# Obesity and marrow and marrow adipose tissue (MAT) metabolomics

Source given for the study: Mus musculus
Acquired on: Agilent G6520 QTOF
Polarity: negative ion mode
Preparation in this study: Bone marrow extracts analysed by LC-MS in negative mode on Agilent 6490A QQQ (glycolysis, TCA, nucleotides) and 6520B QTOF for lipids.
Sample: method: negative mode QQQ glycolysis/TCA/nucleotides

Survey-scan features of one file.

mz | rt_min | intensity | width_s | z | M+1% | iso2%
208.074 | 11.48 | 1.1e3 | 22 | - | - | -
516.280 | 11.48 | 8.3e2 | 23 | - | - | -
458.229 | 11.48 | 8.2e2 | 8 | - | - | -
463.274 | 11.51 | 1.1e3 | 5 | - | - | -
198.958 | 11.51 | 1.1e3 | 92 | - | - | -
374.147 | 11.51 | 8.8e2 | 15 | - | - | -
445.228 | 11.54 | 1.0e3 | 28 | - | - | -
136.935 | 11.54 | 9.2e2 | 35 | - | - | -
391.126 | 11.54 | 9.2e2 | 12 | - | - | -
390.132 | 11.56 | 1.6e3 | 188 | - | - | -
259.925 | 11.56 | 9.5e2 | 87 | - | - | -
340.040 | 11.56 | 8.2e2 | 18 | - | - | -
193.056 | 11.56 | 7.5e2 | 5 | - | - | -
530.302 | 11.58 | 1.0e3 | 66 | - | - | -
330.981 | 11.59 | 1.2e3 | 5 | - | - | -
263.060 | 11.59 | 1.1e3 | 44 | - | - | -
330.922 | 11.61 | 1.2e3 | 6 | - | - | -
209.069 | 11.61 | 8.7e2 | 5 | - | - | -
343.114 | 11.61 | 7.6e2 | 12 | - | - | -
365.894 | 11.63 | 1.1e3 | 44 | - | - | -
358.160 | 11.63 | 9.9e2 | 57 | - | - | -
423.101 | 11.63 | 7.5e2 | 11 | - | - | -
488.275 | 11.64 | 1.4e3 | 50 | - | - | -
370.874 | 11.64 | 1.2e3 | 63 | - | - | -
430.980 | 11.64 | 7.4e2 | 51 | - | - | -
422.115 | 11.64 | 7.4e2 | 76 | - | - | -
195.037 | 11.66 | 1.2e3 | 52 | - | - | -
290.069 | 11.66 | 1.2e3 | 5 | - | - | -
285.101 | 11.66 | 9.9e2 | 39 | - | - | -
348.095 | 11.66 | 7.9e2 | 88 | - | - | -
230.988 | 11.68 | 8.4e2 | 24 | - | - | -
500.265 | 11.68 | 8.3e2 | 14 | - | - | -
270.905 | 11.69 | 1.3e3 | 18 | - | - | -
367.073 | 11.69 | 1.2e3 | 9 | - | - | -
328.022 | 11.69 | 8.7e2 | 98 | - | - | -
505.281 | 11.69 | 7.5e2 | 6 | - | - | -
356.999 | 11.71 | 1.3e3 | 100 | - | - | -
471.259 | 11.71 | 1.1e3 | 72 | - | - | -
340.039 | 11.71 | 7.9e2 | 9 | - | - | -
313.913 | 11.73 | 1.2e3 | 45 | - | - | -
